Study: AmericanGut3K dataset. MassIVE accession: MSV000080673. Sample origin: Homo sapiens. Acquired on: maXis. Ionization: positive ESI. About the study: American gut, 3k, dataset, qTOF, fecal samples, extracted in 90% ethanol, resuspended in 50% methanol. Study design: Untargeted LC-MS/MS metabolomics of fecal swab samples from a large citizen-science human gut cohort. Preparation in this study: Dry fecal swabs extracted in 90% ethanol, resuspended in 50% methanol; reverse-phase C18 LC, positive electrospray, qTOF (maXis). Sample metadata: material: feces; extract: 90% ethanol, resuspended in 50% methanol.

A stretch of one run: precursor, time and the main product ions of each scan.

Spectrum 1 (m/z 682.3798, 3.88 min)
[120.0777, 4], [125.0945, 4], [133.0852, 8], [150.0910, 12], [180.1028, 7], [202.2510, 5], [275.1764, 16], [290.1752, 4], [293.1827, 5], [303.1351, 4]
[325.2396, 4], [343.1634, 4], [345.1791, 17], [346.1851, 6], [387.2345, 4], [389.1782, 4], [448.6649, 4], [470.2617, 9], [471.2687, 4], [516.2470, 4]
[520.2471, 4], [638.4082, 5], [679.2924, 4], [679.3738, 6], [679.4451, 4], [680.3792, 5], [680.4219, 5], [682.3857, 100]

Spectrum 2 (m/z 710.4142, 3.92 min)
[126.0889, 5], [150.0895, 12], [166.0880, 6], [180.1027, 8], [182.1190, 4], [188.1170, 4], [231.1193, 4], [258.1613, 17], [275.1763, 13], [277.1519, 5]
[287.1613, 4], [327.1614, 4], [345.1897, 9], [390.2074, 5], [393.2305, 5], [396.1949, 6], [404.2212, 4], [470.2595, 9], [564.3024, 5], [595.3503, 5]
[665.3912, 4], [690.3826, 5], [691.3864, 6], [707.3917, 4], [707.4176, 5], [708.3536, 8], [708.3975, 14], [710.4088, 100]

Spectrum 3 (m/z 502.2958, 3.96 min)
[86.0965, 5], [89.0591, 7], [124.0795, 5], [149.0954, 5], [155.1002, 7], [163.0432, 8], [164.0701, 5], [167.1052, 5], [177.1117, 9], [199.1232, 6]
[207.0671, 10], [221.1394, 8], [261.1587, 6], [321.1794, 5], [345.1480, 40], [346.1463, 6], [347.1603, 5], [382.3483, 100], [383.3485, 32], [467.2074, 7]
[483.3093, 6], [485.2798, 6], [486.3106, 5], [499.0855, 6], [499.2703, 6], [500.2626, 5], [500.3089, 12], [502.2910, 71]

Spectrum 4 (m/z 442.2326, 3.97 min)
[128.0724, 23], [136.0735, 13], [145.0658, 6], [147.0857, 6], [149.1333, 7], [161.1349, 14], [164.0621, 6], [171.1267, 7], [176.1112, 6], [181.0999, 6]
[261.1625, 16], [269.1957, 6], [271.2077, 9], [283.1901, 5], [287.1434, 20], [289.1174, 6], [301.1537, 10], [303.1710, 6], [371.1868, 6], [389.2660, 5]
[422.2800, 7], [426.3016, 40], [427.3068, 8], [428.3149, 100], [429.3278, 5], [440.2700, 7], [440.2864, 7], [442.2350, 10]

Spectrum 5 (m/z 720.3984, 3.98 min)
[126.0940, 14], [167.0865, 7], [215.1194, 10], [259.1455, 16], [303.1700, 8], [305.1706, 13], [306.1963, 11], [343.1672, 18], [369.1456, 8], [384.2287, 9]
[385.2200, 8], [426.2405, 11], [427.2707, 7], [451.2083, 7], [468.2484, 7], [470.2326, 9], [540.1726, 7], [551.3154, 23], [552.3292, 8], [577.3020, 7]
[658.4091, 10], [676.4077, 80], [677.4113, 30], [678.4218, 12], [678.7570, 7], [699.4146, 11], [718.3770, 16], [720.3992, 100]

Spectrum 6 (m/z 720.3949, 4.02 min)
[89.0622, 5], [126.0916, 3], [133.0871, 3], [151.0737, 2], [180.1002, 6], [199.1269, 2], [213.1370, 2], [259.1446, 6], [277.1711, 3], [303.1316, 2]
[323.1765, 3], [343.1649, 3], [364.2039, 3], [381.1799, 3], [382.1782, 2], [384.2245, 4], [456.0280, 2], [470.2180, 3], [498.2342, 2], [551.3254, 8]
[593.3490, 3], [595.3152, 7], [596.3134, 5], [676.4138, 13], [677.4019, 8], [717.2056, 3], [718.3878, 6], [720.3988, 100]

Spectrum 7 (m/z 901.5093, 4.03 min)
[99.0440, 10], [123.0820, 13], [133.1028, 11], [167.1111, 13], [173.0939, 9], [180.1036, 13], [245.1611, 13], [271.1673, 10], [281.1801, 9], [343.1669, 23]
[359.1590, 22], [383.7412, 9], [466.2346, 17], [484.2520, 19], [503.3016, 9], [509.2510, 10], [575.2353, 11], [579.2234, 8], [634.3372, 11], [666.0831, 9]
[675.3910, 12], [678.2114, 13], [758.4175, 29], [759.4265, 15], [883.4959, 38], [884.5011, 25], [899.4957, 21], [901.5075, 100]

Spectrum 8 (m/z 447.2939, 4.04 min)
[128.0708, 6], [161.1316, 4], [271.2072, 3], [428.3157, 100], [429.2782, 5], [429.3206, 34], [430.3295, 12], [445.2443, 3], [445.3096, 4], [447.2929, 89]

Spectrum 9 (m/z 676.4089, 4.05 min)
[89.0578, 10], [131.0842, 5], [133.0859, 9], [153.0904, 6], [177.1094, 6], [213.1535, 5], [236.1001, 8], [252.9613, 5], [259.1347, 6], [265.1718, 6]
[298.1000, 6], [303.1686, 7], [319.1394, 5], [319.1681, 5], [341.1966, 5], [343.1680, 5], [379.2234, 6], [426.2407, 7], [445.1603, 8], [463.1699, 6]
[466.2022, 5], [517.2484, 5], [532.9804, 5], [551.3210, 16], [552.3284, 8], [616.1650, 5], [674.4038, 8], [676.4060, 100]

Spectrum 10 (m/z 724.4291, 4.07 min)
[86.0957, 3], [93.9293, 3], [150.0894, 7], [166.0919, 3], [192.0830, 3], [215.1398, 4], [233.1625, 6], [255.1800, 4], [258.1584, 7], [275.1718, 4]
[292.1386, 3], [299.6850, 3], [303.1720, 3], [343.1671, 6], [345.1829, 10], [470.2690, 4], [539.2602, 3], [581.3370, 4], [595.3348, 5], [618.3392, 3]
[653.6534, 3], [704.3514, 4], [705.3795, 3], [720.3953, 10], [721.3248, 3], [721.4028, 17], [722.4020, 11], [724.4305, 100]

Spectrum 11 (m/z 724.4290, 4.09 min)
[86.0954, 3], [126.0888, 5], [150.0928, 18], [166.0881, 3], [180.1024, 7], [249.8965, 3], [258.1635, 9], [273.1574, 5], [275.1757, 14], [276.1780, 5]
[277.1583, 7], [293.1843, 4], [345.1820, 8], [358.1730, 4], [470.2704, 6], [471.2689, 3], [481.3145, 3], [595.3531, 8], [599.3634, 4], [603.2739, 3]
[680.4389, 5], [720.3938, 5], [721.3248, 3], [721.3906, 6], [722.2877, 4], [722.3768, 5], [722.4364, 4], [724.4287, 100]

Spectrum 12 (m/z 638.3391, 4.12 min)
[87.0420, 15], [89.0557, 15], [120.0802, 15], [124.0839, 30], [133.0879, 41], [163.0389, 44], [166.0874, 17], [167.0514, 13], [179.1035, 14], [201.1068, 17]
[207.0675, 100], [221.1407, 26], [223.1365, 16], [256.1176, 12], [291.1716, 13], [301.1581, 32], [337.8737, 14], [413.1787, 16], [443.2251, 13], [466.2245, 14]
[475.1925, 13], [498.2188, 16], [617.2590, 16], [621.3047, 28], [622.3219, 14], [627.3909, 17], [636.3605, 25], [638.3404, 56]

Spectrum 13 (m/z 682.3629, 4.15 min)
[89.0629, 14], [133.0867, 23], [145.1025, 15], [163.0424, 36], [194.1164, 17], [201.1144, 14], [207.0656, 100], [208.0686, 16], [222.1195, 16], [228.0948, 12]
[266.1007, 52], [303.1745, 12], [347.2029, 12], [349.1776, 12], [391.1904, 20], [398.1586, 13], [439.2259, 13], [507.1775, 14], [512.2879, 16], [522.2646, 11]
[661.3065, 12], [665.3345, 24], [666.3525, 16], [674.8085, 17], [679.3240, 18], [679.4130, 14], [680.3057, 23], [682.3708, 70]

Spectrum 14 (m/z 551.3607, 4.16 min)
[126.0908, 6], [134.1017, 5], [185.1340, 5], [203.0811, 6], [216.1162, 5], [225.1402, 5], [227.1595, 7], [231.1864, 6], [284.1592, 7], [285.1656, 5]
[299.0963, 7], [299.1755, 62], [300.1825, 100], [301.1893, 59], [302.1918, 7], [315.1389, 5], [340.1657, 6], [424.2622, 9], [425.2669, 15], [426.2709, 50]
[427.2748, 12], [428.2922, 7], [435.7914, 6], [533.3312, 6], [548.3607, 9], [549.2870, 17], [549.3411, 84], [551.3592, 74]

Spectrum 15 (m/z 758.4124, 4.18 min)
[120.0807, 5], [150.0885, 5], [210.1250, 4], [258.1569, 4], [270.1480, 3], [275.1773, 18], [280.1353, 7], [289.1555, 3], [293.1827, 6], [303.1647, 12]
[312.1723, 4], [319.1516, 3], [343.1613, 5], [345.1815, 13], [346.1976, 3], [395.2388, 10], [405.2197, 3], [464.2127, 4], [467.2079, 4], [468.2235, 3]
[470.2668, 12], [475.1858, 4], [572.2962, 3], [595.3458, 13], [615.3342, 4], [715.4182, 4], [756.3877, 5], [758.4121, 100]

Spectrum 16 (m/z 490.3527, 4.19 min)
[133.0863, 8], [148.0757, 7], [161.1305, 8], [181.0995, 5], [187.1454, 7], [215.1796, 5], [217.1596, 8], [223.1313, 5], [255.2103, 9], [271.2023, 6]
[273.2274, 13], [274.2331, 10], [313.1806, 5], [362.1804, 5], [383.3065, 6], [412.3192, 5], [427.3016, 5], [428.3146, 5], [430.3358, 32], [431.3289, 7]
[456.6519, 5], [458.2427, 6], [472.3214, 5], [477.2088, 5], [487.2588, 13], [487.3055, 14], [488.2823, 6], [490.3496, 100]

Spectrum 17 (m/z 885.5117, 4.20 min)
[121.0661, 3], [267.1840, 3], [343.1636, 18], [343.7025, 2], [344.1668, 6], [345.1687, 4], [362.2023, 2], [431.2152, 4], [464.2263, 2], [492.2433, 3]
[510.2585, 10], [511.2655, 2], [512.2701, 2], [561.3019, 5], [584.8138, 2], [635.3444, 26], [636.3430, 9], [637.3463, 4], [666.2620, 2], [760.4232, 20]
[761.4363, 12], [762.4306, 5], [763.4431, 2], [881.4813, 2], [882.5125, 5], [883.4209, 3], [883.5048, 6], [885.5129, 100]

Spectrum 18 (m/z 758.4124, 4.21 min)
[117.0692, 6], [120.0838, 8], [122.1026, 5], [168.1007, 5], [179.1110, 7], [258.1645, 6], [270.1457, 10], [273.1516, 5], [275.1750, 15], [277.1556, 11]
[280.1271, 10], [293.1871, 11], [298.0439, 6], [303.1703, 12], [345.1772, 11], [391.2174, 5], [452.1779, 5], [467.2112, 7], [470.2729, 11], [588.3319, 5]
[595.3550, 15], [596.3536, 7], [615.3014, 8], [692.3528, 5], [714.4371, 5], [741.4094, 5], [756.4137, 8], [758.4140, 100]

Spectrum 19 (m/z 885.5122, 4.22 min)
[119.0775, 2], [148.0720, 2], [193.1177, 2], [211.1243, 4], [219.1323, 2], [283.1412, 3], [297.1593, 3], [343.1648, 27], [344.1674, 7], [419.2432, 2]
[468.2386, 4], [502.2918, 3], [503.3000, 2], [508.2447, 3], [509.2522, 4], [510.2588, 7], [517.3137, 2], [561.3109, 3], [617.3378, 2], [635.2755, 2]
[635.3442, 21], [636.3465, 9], [759.4237, 2], [760.4330, 20], [761.4234, 8], [762.4556, 2], [883.4934, 12], [885.5112, 100]

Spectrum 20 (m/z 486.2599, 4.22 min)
[83.0864, 6], [132.0847, 6], [135.0794, 9], [160.1230, 6], [166.0896, 6], [172.1138, 6], [178.1236, 7], [180.1010, 8], [203.1442, 5], [251.1742, 5]
[269.1940, 6], [270.1970, 6], [273.2278, 7], [285.1191, 5], [287.1401, 9], [296.0951, 7], [345.1548, 8], [346.1573, 7], [361.1758, 23], [362.1789, 6]
[379.2598, 6], [408.2846, 6], [426.2975, 16], [427.3067, 11], [430.3402, 6], [442.2999, 6], [469.3193, 7], [486.2555, 100]

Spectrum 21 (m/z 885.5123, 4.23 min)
[89.0593, 2], [150.0935, 2], [166.0849, 2], [225.1361, 3], [295.1394, 2], [325.1598, 4], [343.1667, 30], [344.1689, 4], [345.1705, 3], [436.2226, 3]
[492.2512, 2], [502.2954, 3], [508.2419, 4], [509.2632, 3], [510.2636, 11], [511.2633, 2], [517.3182, 5], [562.3081, 2], [589.2839, 2], [611.3559, 2]
[634.3373, 3], [635.3441, 28], [636.3484, 12], [760.4259, 31], [761.4304, 13], [762.4520, 2], [883.4910, 10], [885.5134, 100]

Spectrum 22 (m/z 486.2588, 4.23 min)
[121.0637, 8], [135.0805, 9], [140.1065, 10], [159.1193, 10], [161.0967, 11], [161.1318, 8], [165.0910, 8], [171.1071, 9], [221.1395, 9], [229.1577, 10]
[254.1042, 8], [269.1907, 17], [271.2066, 16], [285.1292, 12], [345.1433, 10], [361.1783, 18], [383.2933, 10], [408.2905, 8], [410.2966, 9], [426.3016, 19]
[427.2997, 14], [428.3040, 12], [430.3334, 11], [435.3260, 12], [468.3138, 9], [483.2970, 9], [484.2449, 11], [486.2618, 100]

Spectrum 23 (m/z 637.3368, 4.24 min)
[133.0642, 9], [133.0881, 8], [183.1493, 16], [191.1067, 8], [196.1165, 8], [230.1535, 7], [259.1443, 34], [260.1393, 9], [299.1346, 7], [315.1673, 11]
[316.1686, 13], [317.2084, 7], [321.1565, 7], [336.1628, 12], [351.1739, 9], [354.1624, 8], [381.1898, 17], [382.2016, 11], [399.1988, 19], [410.1667, 13]
[427.2000, 39], [428.2058, 15], [512.2866, 8], [612.3257, 9], [621.2795, 7], [634.3336, 22], [635.3565, 8], [637.3367, 100]

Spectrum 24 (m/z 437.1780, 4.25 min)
[83.0823, 10], [102.9524, 11], [115.0758, 9], [124.0877, 15], [146.0747, 9], [152.0540, 10], [155.9856, 10], [174.1403, 8], [175.1158, 10], [175.1485, 18]
[184.1045, 15], [199.1279, 10], [207.0727, 10], [223.1319, 10], [235.1339, 27], [253.1430, 12], [259.1541, 13], [283.1740, 10], [317.1287, 17], [347.0579, 9]
[377.1564, 10], [390.0352, 10], [398.6644, 9], [421.1980, 12], [422.3031, 13], [427.7045, 11], [428.2262, 9], [437.1749, 100]

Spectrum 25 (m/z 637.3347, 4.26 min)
[133.0865, 4], [183.1481, 10], [199.1846, 3], [211.1458, 5], [225.1369, 5], [242.1154, 7], [243.1509, 5], [254.1160, 6], [259.1418, 13], [271.1396, 5]
[299.1352, 4], [309.1657, 3], [315.1639, 4], [353.1956, 5], [354.2008, 4], [381.1961, 4], [382.1692, 7], [399.2052, 10], [400.2017, 4], [410.1724, 5]
[411.1761, 3], [427.1999, 27], [428.1919, 11], [512.2953, 6], [609.3377, 10], [621.2803, 3], [634.3348, 5], [637.3358, 100]

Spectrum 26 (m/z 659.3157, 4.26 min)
[89.0599, 18], [131.0813, 9], [161.1035, 9], [183.0882, 9], [201.0562, 9], [209.1154, 10], [244.1142, 9], [288.0578, 9], [320.1266, 10], [360.1601, 9]
[363.7327, 9], [365.1732, 13], [375.1835, 13], [391.3208, 11], [419.1869, 13], [451.0282, 12], [451.1854, 10], [521.2121, 9], [523.0453, 9], [537.2230, 9]
[615.2662, 10], [625.3497, 11], [631.3327, 15], [637.8253, 9], [656.3035, 16], [656.3793, 12], [657.3424, 20], [659.3139, 100]

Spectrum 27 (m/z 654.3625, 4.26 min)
[89.0598, 27], [149.0946, 19], [177.1067, 16], [210.1245, 25], [227.0975, 15], [227.1791, 19], [233.1639, 14], [242.1422, 14], [253.1598, 18], [259.1421, 22]
[271.1447, 16], [301.1600, 17], [341.1917, 17], [343.1661, 14], [427.2057, 24], [446.6523, 14], [527.1316, 25], [537.1951, 15], [537.2679, 16], [541.4005, 15]
[611.3286, 15], [637.3389, 100], [637.4799, 15], [638.3374, 65], [639.3328, 17], [648.8211, 15], [651.3957, 24], [652.4017, 23]

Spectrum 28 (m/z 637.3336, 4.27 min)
[183.1501, 13], [186.1260, 3], [195.1057, 4], [198.1275, 3], [222.1140, 2], [225.1373, 6], [259.1438, 12], [271.1433, 3], [288.1721, 2], [353.1569, 2]
[353.1998, 9], [354.1961, 4], [381.1934, 5], [382.1865, 3], [399.1959, 6], [400.1997, 3], [409.1800, 2], [410.1724, 7], [411.1744, 2], [427.1979, 19]
[428.2009, 8], [429.1983, 3], [469.2726, 2], [540.2773, 4], [619.2751, 2], [634.3286, 4], [635.3588, 4], [637.3336, 100]

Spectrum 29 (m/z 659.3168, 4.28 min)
[116.0692, 6], [145.1045, 6], [157.0831, 6], [199.1116, 6], [232.1148, 5], [251.0716, 5], [268.0876, 6], [268.1485, 5], [294.1492, 6], [302.1685, 7]
[308.1796, 6], [375.1855, 6], [393.1337, 7], [429.1582, 6], [448.9592, 5], [458.2359, 6], [485.1644, 7], [501.1568, 5], [543.1479, 6], [569.6590, 8]
[597.6696, 5], [639.2686, 5], [641.2855, 7], [643.3409, 6], [649.2391, 6], [650.8142, 7], [656.3210, 6], [659.3193, 100]

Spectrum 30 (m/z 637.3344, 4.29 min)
[183.1519, 9], [198.1279, 5], [222.1138, 5], [225.1376, 6], [242.1196, 3], [254.1139, 3], [259.1442, 16], [288.1666, 5], [299.1346, 3], [313.2160, 3]
[353.1988, 5], [372.2246, 3], [381.1877, 4], [382.1800, 3], [399.2089, 5], [400.1982, 4], [410.1729, 7], [411.1723, 3], [427.1988, 18], [428.1992, 6]
[498.3192, 3], [513.2827, 3], [557.0961, 3], [593.2278, 2], [609.3473, 3], [634.3440, 3], [635.3527, 3], [637.3326, 100]

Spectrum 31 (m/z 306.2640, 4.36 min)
[75.0616, 11], [79.0587, 11], [86.0612, 12], [130.0629, 9], [132.0987, 9], [148.1145, 10], [157.1008, 10], [162.1068, 11], [192.9957, 10], [204.1407, 9]
[209.1348, 10], [214.0878, 9], [214.2189, 56], [215.2265, 14], [218.1045, 9], [226.2176, 8], [235.1641, 9], [241.1307, 9], [241.1717, 11], [257.1518, 12]
[258.2408, 33], [259.1005, 12], [259.2191, 12], [288.1479, 10], [296.2380, 9], [298.1124, 14], [304.2811, 10], [306.2669, 100]

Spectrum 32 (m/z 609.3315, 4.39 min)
[133.0882, 4], [156.0731, 4], [164.0737, 4], [185.1373, 4], [215.1215, 4], [221.0907, 9], [265.1403, 5], [271.1448, 8], [289.1543, 5], [301.1434, 5]
[317.1502, 36], [318.1510, 9], [331.1663, 40], [332.1724, 11], [357.1469, 6], [404.1988, 4], [407.1569, 5], [408.2349, 5], [466.2334, 8], [468.2479, 9]
[484.2447, 100], [485.2508, 22], [486.2476, 8], [573.3124, 4], [590.2573, 5], [607.3077, 6], [607.3943, 5], [609.3322, 64]

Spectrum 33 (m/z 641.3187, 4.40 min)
[229.1360, 7], [255.1513, 5], [257.1331, 12], [288.1176, 5], [300.1542, 5], [301.1540, 38], [302.1540, 5], [303.1426, 5], [303.1794, 5], [304.1641, 4]
[321.1783, 5], [325.1509, 7], [328.1425, 6], [329.1503, 5], [356.1969, 4], [401.1732, 5], [429.1656, 25], [430.1602, 12], [431.1809, 14], [432.1785, 5]
[516.1639, 4], [516.2352, 100], [517.2365, 26], [518.2433, 6], [623.3138, 4], [626.3808, 4], [638.4017, 4], [641.3169, 48]

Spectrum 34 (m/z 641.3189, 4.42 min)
[128.0451, 6], [169.1066, 7], [255.1501, 5], [257.1307, 6], [273.1600, 11], [274.1631, 6], [295.7043, 6], [301.1554, 47], [302.1558, 16], [328.1459, 9]
[329.1477, 10], [330.1539, 14], [402.1740, 6], [416.2142, 6], [429.1644, 25], [430.1737, 7], [431.1830, 21], [432.1928, 10], [456.1159, 5], [498.2281, 7]
[516.2349, 100], [517.2374, 53], [518.2460, 5], [611.3121, 5], [638.1030, 5], [639.2591, 7], [639.3395, 6], [641.3182, 54]

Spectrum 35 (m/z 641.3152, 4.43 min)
[81.0676, 9], [133.0848, 10], [175.0315, 10], [245.1329, 9], [255.1476, 11], [288.1711, 10], [290.1769, 9], [301.1529, 40], [302.1571, 16], [304.1364, 14]
[319.1512, 8], [328.1413, 11], [329.1432, 14], [329.1786, 9], [355.1521, 9], [429.1706, 55], [431.1782, 15], [478.8102, 9], [498.2256, 17], [516.1821, 17]
[516.2355, 100], [517.2414, 23], [577.7631, 9], [623.2980, 13], [639.3015, 11], [639.3692, 12], [639.4218, 10], [641.3134, 73]

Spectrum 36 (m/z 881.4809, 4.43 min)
[83.0479, 13], [133.0693, 13], [150.0890, 18], [153.1157, 11], [157.0984, 12], [196.1192, 13], [251.0944, 13], [282.1199, 12], [289.1521, 14], [290.1710, 12]
[343.1638, 16], [385.1889, 12], [466.2371, 18], [504.7058, 15], [510.3046, 13], [527.1562, 13], [557.2756, 12], [578.5613, 12], [631.3152, 16], [632.3077, 16]
[641.2314, 14], [747.3035, 15], [756.3979, 57], [757.3953, 27], [842.4028, 12], [878.8605, 16], [879.4595, 24], [881.4833, 100]

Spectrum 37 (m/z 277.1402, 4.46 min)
[84.0794, 5], [115.0588, 10], [121.1022, 6], [123.0075, 9], [131.0817, 7], [147.1109, 7], [151.0953, 7], [154.0790, 7], [155.1074, 6], [190.0751, 6]
[199.1749, 7], [204.0734, 7], [206.1116, 8], [217.1900, 7], [218.1318, 5], [222.1171, 8], [225.1412, 7], [233.1345, 4], [235.9688, 8], [261.1870, 8]
[262.9232, 8], [277.1386, 100]

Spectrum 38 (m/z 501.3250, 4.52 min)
[117.0868, 71], [125.1014, 61], [143.0811, 49], [159.1165, 61], [161.0979, 82], [161.1284, 100], [173.1329, 53], [177.1245, 74], [213.1721, 51], [216.1835, 51]
[248.0841, 56], [253.0747, 57], [293.1778, 56], [325.0996, 51], [369.2530, 51], [383.8993, 64], [415.1724, 58], [419.2914, 68], [419.3135, 69], [427.0899, 60]
[437.2997, 70], [472.7672, 51], [483.3480, 51], [488.1870, 51], [499.2446, 94], [499.2896, 53], [499.3321, 64], [501.3258, 91]

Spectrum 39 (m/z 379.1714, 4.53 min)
[93.0703, 10], [125.0740, 7], [129.0726, 10], [133.0654, 8], [159.1182, 8], [161.1298, 8], [170.1341, 11], [197.1550, 7], [205.0750, 7], [205.1440, 8]
[209.0616, 7], [228.2042, 7], [241.1708, 8], [247.1340, 7], [259.1331, 9], [261.0511, 10], [277.0803, 7], [289.8329, 7], [301.1627, 10], [303.1948, 8]
[309.1888, 13], [319.1472, 11], [321.1655, 12], [323.1761, 8], [362.2785, 7], [363.1782, 8], [373.9908, 9], [379.1732, 100]

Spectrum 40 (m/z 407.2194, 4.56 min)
[85.0624, 8], [86.0955, 8], [88.0423, 8], [109.0959, 8], [122.0630, 7], [125.0990, 9], [153.0958, 9], [159.1195, 8], [169.1216, 7], [190.0637, 9]
[203.1444, 8], [207.0891, 11], [208.0905, 8], [225.1611, 8], [245.0733, 9], [247.1479, 8], [263.0800, 61], [264.0850, 19], [267.2111, 8], [281.1033, 11]
[297.1432, 8], [317.7098, 14], [341.2418, 9], [371.9804, 8], [375.0832, 9], [390.1960, 8], [405.2187, 19], [407.2231, 100]

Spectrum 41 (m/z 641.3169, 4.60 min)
[89.0577, 6], [93.0687, 5], [213.1046, 4], [214.1442, 7], [221.1362, 9], [229.1412, 11], [243.1480, 8], [255.1514, 5], [259.1444, 7], [268.1379, 4]
[288.1368, 5], [301.1557, 36], [302.1617, 10], [328.2054, 5], [368.1776, 5], [371.1577, 8], [385.1732, 5], [401.1674, 10], [413.1667, 5], [429.1696, 22]
[430.1663, 7], [431.1764, 11], [516.2355, 71], [517.2398, 18], [518.2347, 9], [623.3100, 5], [639.3065, 7], [641.3185, 100]

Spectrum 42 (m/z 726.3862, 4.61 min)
[121.0669, 13], [126.0926, 18], [190.1073, 15], [275.1758, 12], [309.1266, 15], [310.2025, 14], [326.7139, 13], [342.1595, 18], [343.1581, 33], [344.1781, 35]
[356.1726, 12], [385.2423, 13], [398.1873, 12], [416.1968, 37], [417.1993, 18], [476.2168, 16], [524.2711, 13], [541.2781, 55], [542.2791, 17], [584.2788, 28]
[585.2867, 24], [601.3049, 35], [666.3728, 18], [685.3732, 14], [709.3590, 42], [710.3026, 16], [710.3589, 24], [726.3820, 100]

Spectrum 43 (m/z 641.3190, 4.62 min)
[89.0604, 16], [154.9816, 12], [160.1056, 12], [173.1298, 12], [177.1079, 12], [189.1235, 16], [213.1116, 11], [214.1492, 14], [227.1156, 15], [273.1652, 17]
[287.1455, 15], [293.1197, 16], [301.1577, 62], [302.1609, 17], [315.1445, 12], [320.1866, 13], [328.1479, 31], [355.1665, 14], [401.1898, 18], [429.1621, 43]
[430.1693, 36], [431.1830, 25], [516.2363, 88], [517.1621, 13], [517.2396, 30], [639.2938, 15], [639.3848, 11], [641.3189, 100]

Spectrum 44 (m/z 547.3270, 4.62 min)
[103.1227, 5], [124.0780, 7], [133.0820, 4], [147.1022, 4], [183.0946, 4], [247.1368, 4], [255.1476, 30], [256.1518, 9], [258.1158, 4], [258.1696, 4]
[271.1377, 4], [283.1553, 4], [318.1582, 4], [334.1986, 7], [337.1009, 4], [347.1994, 5], [348.2012, 4], [362.2242, 4], [389.1930, 4], [402.1996, 5]
[422.2456, 100], [423.2469, 16], [424.2431, 7], [491.3606, 4], [529.2824, 4], [531.3610, 4], [545.3473, 21], [547.3338, 78]

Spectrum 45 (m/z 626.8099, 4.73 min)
[155.0070, 19], [245.9362, 11], [246.9224, 11], [247.9342, 11], [267.9410, 10], [299.2593, 100], [300.2592, 27], [344.1710, 16], [345.1796, 52], [346.1839, 12]
[411.0825, 13], [425.1018, 12], [470.2601, 37], [532.1729, 14], [533.1818, 11], [534.1754, 13], [535.1810, 11], [541.0145, 10], [542.0098, 10], [593.3237, 22]
[595.3474, 50], [596.3444, 25], [623.0260, 67], [624.0309, 86], [624.3893, 9], [625.0383, 11], [625.2538, 10], [626.8029, 12]

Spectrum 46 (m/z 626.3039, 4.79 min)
[155.0095, 5], [166.0863, 5], [245.9382, 4], [289.9388, 5], [299.2582, 35], [300.2630, 9], [331.9528, 8], [345.1797, 21], [363.0926, 4], [365.0990, 5]
[393.9774, 4], [407.0936, 7], [425.1029, 6], [470.2630, 20], [471.2678, 8], [475.9969, 4], [477.9889, 4], [532.1791, 12], [534.1752, 6], [536.1763, 6]
[540.0092, 4], [541.0104, 4], [595.3512, 25], [596.3510, 11], [597.3587, 4], [622.0281, 10], [623.0323, 100], [624.0375, 35]

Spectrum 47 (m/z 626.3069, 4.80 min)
[155.0095, 6], [212.9136, 6], [228.9153, 4], [245.9370, 4], [247.9296, 5], [269.9407, 4], [288.9346, 4], [299.2580, 36], [300.2627, 9], [329.9600, 5]
[345.1826, 15], [346.1848, 4], [394.9724, 4], [427.1017, 5], [466.2356, 4], [470.2673, 14], [471.2661, 6], [532.1812, 6], [534.1807, 6], [540.0052, 4]
[541.0074, 9], [559.0173, 5], [595.3486, 29], [596.3475, 11], [622.0337, 6], [623.0322, 100], [624.0366, 30], [626.3132, 4]

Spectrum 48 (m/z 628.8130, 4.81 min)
[155.0088, 13], [212.1301, 9], [247.0525, 9], [285.1580, 14], [297.1340, 11], [299.2576, 66], [300.2643, 43], [344.1792, 19], [345.1798, 95], [346.1793, 9]
[351.6586, 10], [367.0981, 12], [388.6583, 10], [407.0957, 24], [409.1002, 12], [411.1024, 12], [425.1051, 15], [427.0946, 16], [470.2647, 87], [471.2684, 29]
[532.1728, 31], [533.1841, 10], [534.1751, 18], [535.1816, 11], [536.1735, 41], [595.3546, 100], [596.3543, 44], [597.3526, 22]

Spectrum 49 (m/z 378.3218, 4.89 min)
[87.0458, 2], [118.0836, 3], [123.0433, 3], [123.1161, 4], [132.1004, 6], [148.0933, 3], [175.1430, 5], [186.1322, 3], [190.1214, 4], [197.1511, 3]
[210.1346, 5], [239.1604, 3], [242.2504, 8], [272.2599, 4], [277.0103, 3], [286.2744, 30], [287.2769, 6], [288.2840, 4], [302.2181, 4], [304.1597, 3]
[330.3005, 5], [331.2072, 3], [358.1778, 3], [360.3052, 4], [361.2082, 3], [371.1809, 4], [376.3111, 3], [378.3206, 100]

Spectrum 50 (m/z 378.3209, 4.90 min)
[85.0633, 2], [102.9574, 3], [118.0865, 3], [132.1035, 9], [142.0764, 2], [161.1275, 2], [179.1099, 2], [189.0471, 3], [207.1899, 4], [219.1183, 2]
[229.2421, 2], [238.0468, 3], [243.2508, 2], [245.1611, 2], [272.2634, 2], [286.2716, 26], [287.2781, 7], [288.2898, 3], [299.2349, 2], [304.2297, 2]
[321.1833, 2], [337.1758, 2], [342.0332, 2], [354.1584, 3], [360.3103, 3], [363.2968, 3], [371.1796, 2], [378.3210, 100]

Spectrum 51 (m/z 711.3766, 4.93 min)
[89.0635, 7], [126.0923, 11], [152.0688, 9], [208.1101, 10], [225.1391, 10], [269.1591, 8], [282.1107, 7], [283.1447, 7], [290.2716, 8], [313.1641, 10]
[319.1716, 7], [342.1697, 8], [343.1702, 8], [373.1418, 7], [373.1880, 7], [384.1801, 7], [388.1794, 12], [391.1473, 11], [401.1763, 16], [443.1987, 18]
[444.2029, 15], [461.2085, 34], [462.2195, 20], [568.2748, 28], [570.2833, 8], [586.2866, 66], [587.2950, 35], [711.3707, 100]
